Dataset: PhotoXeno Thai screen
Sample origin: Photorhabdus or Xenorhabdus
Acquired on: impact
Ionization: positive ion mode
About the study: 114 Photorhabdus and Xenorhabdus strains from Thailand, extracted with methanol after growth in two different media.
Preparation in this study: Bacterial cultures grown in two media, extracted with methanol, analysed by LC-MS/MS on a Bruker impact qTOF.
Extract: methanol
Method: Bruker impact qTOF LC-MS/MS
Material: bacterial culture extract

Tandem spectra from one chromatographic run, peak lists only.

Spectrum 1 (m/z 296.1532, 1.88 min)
strong (>30%): 252.1320 278.1479
medium (5-30%): 96.0422 103.0202 104.0519 114.0548 115.0532 133.0319 153.0993 160.0600 220.0874 234.1219 251.1370 253.1368

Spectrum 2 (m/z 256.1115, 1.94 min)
strong (>30%): 95.0595 96.0441 98.0579 99.0538 102.9281 105.0684 120.9381 121.0750 126.0540 195.1135 256.1150
medium (5-30%): 96.0660 120.0807 175.0363

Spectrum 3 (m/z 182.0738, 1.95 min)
strong (>30%): 95.9704 97.9667 101.0019
medium (5-30%): 105.0577 110.0586 115.0508 122.0615 123.0545 132.1181 133.0734 134.0941 141.9685 151.0477 152.0155

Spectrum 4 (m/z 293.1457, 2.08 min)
strong (>30%): 252.1322 278.1477
medium (5-30%): 103.0201 104.0508 112.0061 150.0571 153.0982 166.0465 202.0866 249.1229 251.1370 253.1286 279.1475 286.1103

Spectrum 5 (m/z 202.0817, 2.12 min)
strong (>30%): 117.0564 118.0640 128.0603 129.0690 130.0644 143.0723 146.0593 156.0803
medium (5-30%): 115.0531 132.0797 142.0643 154.0642 158.0964 184.0748

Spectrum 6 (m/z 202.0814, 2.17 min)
strong (>30%): 117.0563 118.0639 128.0610 129.0688 130.0647 143.0721 156.0803
medium (5-30%): 115.0535 132.0801 142.0644 146.0594 154.0647 157.0867 158.0959

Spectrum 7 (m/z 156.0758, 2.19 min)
strong (>30%): 115.0538 117.0564 128.0617 129.0686 130.0645 143.0722 154.0648
medium (5-30%): 102.0447 103.0535 114.0453 116.0597 127.0533 142.0640 144.0769

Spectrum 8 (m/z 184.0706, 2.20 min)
strong (>30%): 97.9668 115.0531 117.0561 128.0613 129.0686 154.0640 156.0800 166.0658
medium (5-30%): 128.9374 130.0656 139.0529 142.0635 155.0643 167.0692

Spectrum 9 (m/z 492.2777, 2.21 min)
strong (>30%): 202.0862
medium (5-30%): 131.1174 146.0590 156.0802 203.0893 219.1125 239.1391
weak (<5%): 158.0965 184.0752 211.1437 220.1158 256.1152 257.1497

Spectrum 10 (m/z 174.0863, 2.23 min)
strong (>30%): 117.0563 128.0611 130.0647 132.0798
medium (5-30%): 103.0526 115.0533 118.0608 129.0673 131.0701 132.0439 146.0948 155.0624 156.0803 158.0831

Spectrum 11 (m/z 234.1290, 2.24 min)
strong (>30%): 98.0222 109.0637 138.0904
medium (5-30%): 96.0430 99.0786 110.0950 116.0336 117.0905 126.0900 127.0743 132.0427 144.0814 172.0745 198.1128

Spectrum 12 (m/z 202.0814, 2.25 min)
strong (>30%): 117.0563 118.0638 128.0610 129.0690 130.0648 143.0722 156.0801
medium (5-30%): 115.0531 132.0798 142.0646 146.0593 157.0865 158.0958 184.0756

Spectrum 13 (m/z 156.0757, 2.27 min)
strong (>30%): 115.0532 117.0563 128.0614 129.0683 130.0648 143.0724 154.0651
medium (5-30%): 103.0531 116.0600 118.0614 127.0530 131.0683 142.0643 144.0760

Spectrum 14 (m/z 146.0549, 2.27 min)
strong (>30%): 106.0638 117.0565 118.0637 130.0643 131.0717
medium (5-30%): 103.0530 115.0538 116.0550 119.0676 127.0534 128.0602 132.0750 143.0721 144.0796

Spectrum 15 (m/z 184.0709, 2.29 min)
strong (>30%): 115.0529 117.0564 128.0602 129.0681 154.0642 156.0799 184.0745
medium (5-30%): 103.0525 116.0505 127.0541 130.0651 140.0497 142.0636 166.0651

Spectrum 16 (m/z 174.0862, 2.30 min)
strong (>30%): 117.0563 128.0603 130.0644 132.0794
medium (5-30%): 105.0688 115.0532 118.0620 129.0685 131.0711 132.0442 133.0828 144.0806 146.0949 156.0815

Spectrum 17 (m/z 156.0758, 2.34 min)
strong (>30%): 115.0533 117.0563 128.0613 129.0682 130.0644 143.0728 154.0644
medium (5-30%): 103.0522 116.0597 118.0620 127.0532 131.0675 142.0651 144.0756

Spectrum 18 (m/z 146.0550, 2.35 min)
strong (>30%): 118.0644 131.0724
medium (5-30%): 103.0542 106.0642 115.0555 117.0567 119.0669 130.0650 131.0490 143.0725 144.0794
weak (<5%): 116.0598 129.0712 142.0635

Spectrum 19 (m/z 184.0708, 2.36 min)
strong (>30%): 117.0560 128.0610 129.0685 154.0646 156.0802 166.0646 184.0747
medium (5-30%): 97.9670 115.0547 130.0714 139.0532 155.0635 167.0720 170.0610

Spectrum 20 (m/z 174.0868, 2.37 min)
strong (>30%): 117.0565 128.0488 128.0615 130.0642 132.0798
medium (5-30%): 103.0535 115.0536 118.0628 129.0681 131.0706 132.0441 146.0590 155.0585 156.0787

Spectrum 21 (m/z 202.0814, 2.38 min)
strong (>30%): 117.0564 118.0638 128.0611 129.0689 130.0648 143.0721 156.0801
medium (5-30%): 115.0533 132.0800 142.0643 146.0594 154.0645 157.0865 158.0960

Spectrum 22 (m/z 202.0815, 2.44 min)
strong (>30%): 117.0563 118.0637 128.0611 129.0688 130.0648 143.0721 156.0801
medium (5-30%): 115.0533 132.0798 142.0643 146.0595 154.0646 157.0865 158.0957

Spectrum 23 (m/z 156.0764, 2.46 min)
strong (>30%): 115.0537 117.0565 128.0610 129.0687 130.0646 143.0722 154.0643 156.0802
medium (5-30%): 116.0609 118.0637 127.0538 141.0563 142.0652 144.0761

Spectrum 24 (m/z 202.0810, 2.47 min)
strong (>30%): 117.0563 118.0637 128.0611 129.0688 130.0648 143.0721 156.0801
medium (5-30%): 115.0531 132.0800 142.0642 146.0593 154.0648 157.0865 158.0959

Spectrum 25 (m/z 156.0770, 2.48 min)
strong (>30%): 115.0535 117.0562 128.0611 129.0685 130.0645 143.0720 154.0641 156.0803
medium (5-30%): 103.0533 116.0608 118.0614 127.0528 129.0445 142.0643

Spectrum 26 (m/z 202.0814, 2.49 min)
strong (>30%): 117.0563 118.0638 128.0611 129.0689 130.0648 143.0722 156.0801
medium (5-30%): 115.0533 132.0800 142.0646 146.0594 154.0647 157.0866 158.0959

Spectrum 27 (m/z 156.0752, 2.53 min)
strong (>30%): 115.0531 117.0566 128.0608 129.0691 130.0640 143.0723 154.0640
medium (5-30%): 102.0443 103.0529 114.0456 116.0608 118.0607 127.0540 142.0639

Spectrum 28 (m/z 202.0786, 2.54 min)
strong (>30%): 117.0563 118.0636 128.0611 129.0688 130.0650 143.0721 156.0801
medium (5-30%): 115.0532 132.0800 142.0643 146.0594 154.0646 157.0868 158.0957

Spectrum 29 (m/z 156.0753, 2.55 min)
strong (>30%): 115.0531 117.0565 128.0612 129.0683 130.0646 143.0721 154.0648
medium (5-30%): 103.0529 116.0486 116.0614 118.0628 127.0534 142.0654 144.0759

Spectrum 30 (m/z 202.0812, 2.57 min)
strong (>30%): 117.0563 118.0637 128.0611 129.0689 130.0649 143.0721 156.0802
medium (5-30%): 115.0532 132.0801 142.0643 146.0593 154.0643 157.0866 158.0959

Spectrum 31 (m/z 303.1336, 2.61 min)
strong (>30%): 146.0590 156.0809 202.0862
medium (5-30%): 117.0557 118.0635 129.0698 131.0702 144.0805 146.0962 157.0851 158.0960 184.0770 203.0906 204.0931

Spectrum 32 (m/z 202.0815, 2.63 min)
strong (>30%): 117.0564 118.0638 128.0611 129.0689 130.0648 143.0722 156.0802
medium (5-30%): 115.0532 132.0800 142.0643 146.0594 154.0647 157.0867 158.0959

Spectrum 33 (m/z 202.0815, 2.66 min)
strong (>30%): 117.0564 118.0638 128.0612 129.0689 130.0649 143.0723 156.0802
medium (5-30%): 115.0534 132.0801 142.0644 146.0594 154.0646 157.0866 158.0959

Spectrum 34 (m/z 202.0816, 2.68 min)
strong (>30%): 117.0563 118.0638 128.0611 129.0688 130.0648 143.0721 156.0801
medium (5-30%): 115.0533 132.0800 142.0646 146.0594 154.0646 157.0867 158.0959

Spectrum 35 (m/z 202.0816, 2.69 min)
strong (>30%): 117.0563 118.0638 128.0612 129.0689 130.0649 143.0722 156.0802
medium (5-30%): 115.0533 132.0801 142.0646 146.0596 154.0646 157.0866 158.0963

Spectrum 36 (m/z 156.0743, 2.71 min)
strong (>30%): 115.0532 117.0564 128.0612 129.0686 130.0646 143.0722 154.0646
medium (5-30%): 103.0526 116.0587 118.0620 127.0534 141.0573 142.0631 144.0753

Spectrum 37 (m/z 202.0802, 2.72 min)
strong (>30%): 117.0562 118.0637 128.0610 129.0688 130.0647 143.0721 156.0801
medium (5-30%): 115.0533 132.0801 142.0644 146.0594 154.0648 157.0867 158.0959

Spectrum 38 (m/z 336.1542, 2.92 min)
strong (>30%): 103.0201 141.1017 144.1011 233.1316
medium (5-30%): 98.0956 112.0752 146.0977 148.0421 158.0998 169.0971 172.0969 174.0911 215.1024 216.1049

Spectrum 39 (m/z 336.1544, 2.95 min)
strong (>30%): 103.0201 141.1017 144.1012 233.1318
medium (5-30%): 112.0747 145.1049 146.0984 148.0423 158.0999 169.0974 172.0964 174.0923 215.1025 216.1050

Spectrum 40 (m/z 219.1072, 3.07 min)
strong (>30%): 117.0564 118.0639 129.0689 130.0647 144.0800 146.0594 146.0954 156.0801
medium (5-30%): 128.0610 131.0716 132.0797 143.0720 158.0960 202.0862

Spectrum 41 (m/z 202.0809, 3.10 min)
strong (>30%): 117.0563 118.0636 128.0609 129.0688 130.0649 156.0800
medium (5-30%): 115.0531 132.0798 142.0641 143.0720 146.0596 154.0643 157.0866 158.0955

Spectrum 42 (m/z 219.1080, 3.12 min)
strong (>30%): 117.0564 118.0636 129.0689 130.0647 144.0799 146.0595 146.0958 156.0802
medium (5-30%): 128.0610 131.0715 132.0797 143.0721 158.0960 202.0865

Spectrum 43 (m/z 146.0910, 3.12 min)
strong (>30%): 106.0640 117.0564 130.0641 131.0719
medium (5-30%): 103.0530 115.0533 118.0628 128.0595 132.0786 142.0633 143.0716 144.0789
weak (<5%): 105.0430 127.0516

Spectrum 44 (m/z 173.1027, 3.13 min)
strong (>30%): 117.0562 128.0612 130.0644 132.0807
medium (5-30%): 105.0692 115.0530 118.0622 127.0527 129.0706 131.0704 144.0797 154.0635 157.0744 158.0845

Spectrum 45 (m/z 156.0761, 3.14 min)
strong (>30%): 117.0565 128.0611 129.0690 130.0653 143.0724 154.0645
medium (5-30%): 103.0527 115.0535 118.0612 127.0538 131.0684 140.0478 142.0642 144.0765

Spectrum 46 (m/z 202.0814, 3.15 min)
strong (>30%): 117.0563 118.0638 128.0611 129.0690 130.0654 156.0801
medium (5-30%): 115.0531 132.0801 142.0641 143.0721 146.0595 154.0647 157.0867 158.0961

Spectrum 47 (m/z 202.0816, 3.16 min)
strong (>30%): 117.0564 118.0637 128.0612 129.0689 130.0649 156.0801
medium (5-30%): 115.0532 132.0800 142.0647 143.0724 146.0594 154.0647 157.0865 158.0960

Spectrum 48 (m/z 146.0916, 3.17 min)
strong (>30%): 106.0640 117.0563 130.0641 131.0711
medium (5-30%): 95.0466 103.0533 107.0668 115.0535 118.0646 127.0548 128.0621 132.0753 143.0727 144.0794

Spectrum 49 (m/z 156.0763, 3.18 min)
strong (>30%): 115.0536 117.0567 128.0604 129.0693 130.0647 143.0726 154.0646
medium (5-30%): 116.0610 127.0530 129.0445 131.0686 141.0563 142.0649 144.0771

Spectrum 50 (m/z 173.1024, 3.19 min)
strong (>30%): 117.0565 128.0608 129.0695 130.0641 132.0796
medium (5-30%): 103.0516 105.0685 115.0530 118.0613 131.0724 146.0956 155.0609 156.0794 158.0832

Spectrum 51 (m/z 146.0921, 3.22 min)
strong (>30%): 106.0642 117.0570 130.0641 131.0721 144.0799
medium (5-30%): 103.0527 107.0668 115.0536 116.0566 118.0643 128.0606 132.0753 143.0738 146.0958

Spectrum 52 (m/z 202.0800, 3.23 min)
strong (>30%): 117.0564 118.0636 128.0610 129.0687 130.0648 143.0722 156.0802
medium (5-30%): 115.0535 132.0801 142.0646 146.0594 154.0644 157.0863 158.0963

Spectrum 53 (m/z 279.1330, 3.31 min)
strong (>30%): 103.0199 118.0679 130.0855 144.1012 191.0855 192.0930 203.0849 220.0880
medium (5-30%): 193.0963 202.0770 204.0929 205.1004 216.1046 221.0929

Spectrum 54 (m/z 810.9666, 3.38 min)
strong (>30%): 170.0809 188.0917 608.2290
medium (5-30%): 126.0543 128.0696 138.0545 168.0654 189.0950 204.0865 218.0663 405.1499 421.1446 423.1608 609.2324

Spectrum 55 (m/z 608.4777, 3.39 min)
strong (>30%): 138.0544 168.0660 170.0814 188.0919
medium (5-30%): 126.0536 128.0695 189.0948 204.0865 218.0664 279.1371 405.1528 421.1457 423.1601 608.4828

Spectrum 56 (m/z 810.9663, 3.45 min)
strong (>30%): 170.0811 188.0915 608.2293
medium (5-30%): 126.0543 128.0695 138.0543 168.0654 189.0946 204.0868 218.0665 405.1506 421.1451 423.1591 609.2329

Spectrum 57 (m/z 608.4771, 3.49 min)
strong (>30%): 263.1426 279.1371
medium (5-30%): 138.0543 168.0661 170.0822 188.0914 218.0645 246.1141 260.7921 262.1100 280.1400 421.1436 608.4835
weak (<5%): 126.0547

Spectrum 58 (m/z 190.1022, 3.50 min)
strong (>30%): 107.0493 115.0533 117.0694 142.0645
medium (5-30%): 116.0478 117.9337 127.0549 130.0626 134.0962 144.0429 144.0799 145.0757 150.0902 155.0597

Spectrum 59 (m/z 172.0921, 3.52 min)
strong (>30%): 130.0644 131.0715 146.0963
medium (5-30%): 105.0426 105.0688 115.0538 117.0564 117.0677 118.0630 128.0625 132.0769 144.0792 146.0612 159.0679

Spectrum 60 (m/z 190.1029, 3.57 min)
strong (>30%): 115.0532 142.0641
medium (5-30%): 97.9665 100.9292 116.0526 117.0571 117.0685 128.0619 128.9382 135.0904 136.0983 144.0448 144.0777 149.1086

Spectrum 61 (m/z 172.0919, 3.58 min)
strong (>30%): 130.0642 131.0718 146.0957 159.0674
medium (5-30%): 103.0537 105.0330 105.0681 115.0527 116.0482 117.0556 117.0667 128.0615 144.0812 158.0615

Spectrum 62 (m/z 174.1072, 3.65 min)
strong (>30%): 130.0646 131.0717 146.0963
medium (5-30%): 103.0533 104.0482 105.0324 105.0687 115.0538 116.0468 117.0558 118.0620 132.0775 144.0791 159.0675

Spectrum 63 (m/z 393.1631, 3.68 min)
strong (>30%): 174.0912
medium (5-30%): 96.0429 126.0548 137.0699 146.0951 152.0699 175.0941 179.0491 185.0918 218.0838
weak (<5%): 116.0710 162.0220 375.1611 393.1679

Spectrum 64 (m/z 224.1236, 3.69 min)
strong (>30%): 102.0538 105.0689 129.0694 132.0797 133.0634 150.0906
medium (5-30%): 103.0547 115.0532 117.0570 128.0620 134.0658 144.0788 155.0600 191.0860

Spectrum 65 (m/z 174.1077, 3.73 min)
strong (>30%): 130.0642 131.0719
medium (5-30%): 103.0529 104.0491 105.0687 115.0537 116.0496 117.0554 118.0648 132.0777 144.0805 146.0588 146.0961 159.0675

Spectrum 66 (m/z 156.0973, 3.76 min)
strong (>30%): 103.0523 105.0435 107.0483
medium (5-30%): 96.9877 106.0519 106.9933 108.0498 115.0519 116.9746 122.9656 128.0602 130.0652 143.0728 144.0780

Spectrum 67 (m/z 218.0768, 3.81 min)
strong (>30%): 117.0569 118.0639 130.0645 131.0723 146.0962 159.0673 174.0912
medium (5-30%): 105.0683 115.0533 129.0679 144.0793 146.0592 156.0805 191.0859

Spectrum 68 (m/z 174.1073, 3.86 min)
strong (>30%): 130.0642 131.0719 146.0959 159.0685
medium (5-30%): 103.0524 105.0686 115.0532 116.0490 117.0566 118.0643 128.0610 128.1058 132.1013 144.0805

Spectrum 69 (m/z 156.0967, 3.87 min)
strong (>30%): 103.0526 107.0479
medium (5-30%): 102.0443 104.0561 105.0439 108.0496 115.0535 117.0559 128.0595 130.0649 131.0497 131.0717 142.0631 143.0722

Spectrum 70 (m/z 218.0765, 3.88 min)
strong (>30%): 117.0563 118.0632 129.0692 130.0642 131.0717 144.0798 146.0601 146.0959 156.0802 174.0912 191.0838
medium (5-30%): 132.0787 158.0950 159.0686

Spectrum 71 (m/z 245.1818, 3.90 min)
strong (>30%): 115.0524 120.0806 128.1058 130.0849 132.1015 154.0724 183.0922 185.1069 227.0839
medium (5-30%): 97.0385 112.0751 130.0640 158.0976 184.0946

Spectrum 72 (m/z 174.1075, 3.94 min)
strong (>30%): 128.1060 130.0639 131.0717 132.1009
medium (5-30%): 103.0538 115.0536 117.0574 129.1089 132.0787 146.0964 158.0608 159.0673
weak (<5%): 118.0640 144.0802

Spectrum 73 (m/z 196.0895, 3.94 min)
strong (>30%): 97.9905 98.0580 154.0725
medium (5-30%): 100.0752 105.0674 107.0476 124.1111 135.0453 137.0697 141.1360 153.0629 166.0522 182.0804 194.1149

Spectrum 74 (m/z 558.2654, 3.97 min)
strong (>30%): 212.0594 230.0698 385.1644 403.1752
medium (5-30%): 168.0701 213.0623 248.0809 272.0797 297.1486 386.1671 404.1778
weak (<5%): 166.0541 290.0904 315.1592

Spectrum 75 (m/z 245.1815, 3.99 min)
strong (>30%): 128.1057 132.1013 183.0920 227.0844
medium (5-30%): 97.0391 98.0577 114.0895 115.0536 120.0802 130.0072 130.0835 158.0960 166.0665 200.1172

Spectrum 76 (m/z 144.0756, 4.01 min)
strong (>30%): 115.0536 116.0560 117.0554 118.0652 130.0645 131.0713
medium (5-30%): 99.9991 103.0499 114.9852 117.0710 128.0606 129.0580 132.0754 142.0661

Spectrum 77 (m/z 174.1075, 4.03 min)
strong (>30%): 128.1065 132.1013
medium (5-30%): 115.0541 128.0615 129.0679 129.1098 130.0653 131.0714 133.1045
weak (<5%): 97.0634 132.0790 146.0933 155.0606 159.0681

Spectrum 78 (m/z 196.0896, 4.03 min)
strong (>30%): 97.9899 98.0592 103.0543 105.0681 107.0465 116.0002 123.0923 124.1117 129.0709 135.0434 137.0701 146.0596 154.0731 164.1059

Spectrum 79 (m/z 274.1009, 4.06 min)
strong (>30%): 100.1111 103.0198 130.0853 144.0792 144.1010 196.0947 209.1072 255.1141
medium (5-30%): 97.9900 100.0752 118.0519 131.0487 146.0586 202.0858

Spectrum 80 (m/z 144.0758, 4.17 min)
strong (>30%): 103.0532 104.0495 115.0528 116.0488 117.0700 128.0486 129.0434 131.0719
medium (5-30%): 105.0447 118.0655 127.0526 130.0479 130.0650 135.8951

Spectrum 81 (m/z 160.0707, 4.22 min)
strong (>30%): 115.0535 116.0491 117.0564 132.0436 132.0795 142.0641
medium (5-30%): 103.0524 104.0483 105.0690 118.0628 130.0642 131.0707 133.0456 140.0495

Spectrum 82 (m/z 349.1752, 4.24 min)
strong (>30%): 112.0746 160.0791
medium (5-30%): 105.0686 112.0160 115.0206 121.0217 130.0857 146.0589 146.0962 156.0798 161.0821 202.0859 262.1103 331.1682

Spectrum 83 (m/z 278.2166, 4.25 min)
strong (>30%): 114.0904 192.0929 220.0881
medium (5-30%): 130.0855 142.0859 144.1007 185.1654 192.9949 205.1014 213.1627 221.0913 230.1974 235.1115 262.1109

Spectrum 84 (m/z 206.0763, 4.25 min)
strong (>30%): 132.0436
medium (5-30%): 104.0482 115.0533 117.0562 118.0634 132.0801 133.0476 142.0645 160.0757
weak (<5%): 105.0328 116.0491 133.0838 140.0486 161.0788

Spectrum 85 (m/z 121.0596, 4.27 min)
strong (>30%): 103.0530
medium (5-30%): 95.0486 104.0545 105.0437
weak (<5%): 105.9314 111.0114 118.0632

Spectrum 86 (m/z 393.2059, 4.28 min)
strong (>30%): 149.0219 189.0520 218.0839 393.2093
medium (5-30%): 114.0904 115.0200 116.0692 132.0441 144.0817 152.0697 160.0747 174.0913 204.0696 229.1005

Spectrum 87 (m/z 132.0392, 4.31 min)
strong (>30%): 103.0532 104.0488 105.0339 117.0566
medium (5-30%): 95.0480 97.9689 105.0681 106.0019 115.0539 116.9839 130.0622
weak (<5%): 98.0191 109.0473 118.0617

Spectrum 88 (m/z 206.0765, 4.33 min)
strong (>30%): 132.0436
medium (5-30%): 104.0483 115.0533 117.0563 118.0638 132.0801 133.0473 142.0644 160.0756
weak (<5%): 105.0326 116.0489 133.0829 140.0489 161.0790

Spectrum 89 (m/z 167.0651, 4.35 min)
strong (>30%): 103.0530 115.0529
medium (5-30%): 96.0443 106.0680 112.0361 112.0737 113.9827 116.0557 117.0558 118.0644 120.0778 130.0644 142.0618 146.0546

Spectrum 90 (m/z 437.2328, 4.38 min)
strong (>30%): 437.2354
medium (5-30%): 174.0914
weak (<5%): 130.0862 132.0435 139.0844 144.0804 160.0761 175.0950 188.0696 202.0857 218.0803 237.0255 283.0303 312.1368

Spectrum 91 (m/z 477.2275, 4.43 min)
strong (>30%): 477.2314
medium (5-30%): 108.0442 116.0686 123.0547 129.0996 130.0842 144.0798 146.0634 166.0877 212.1254 215.1185 219.1114 234.0808 473.2092
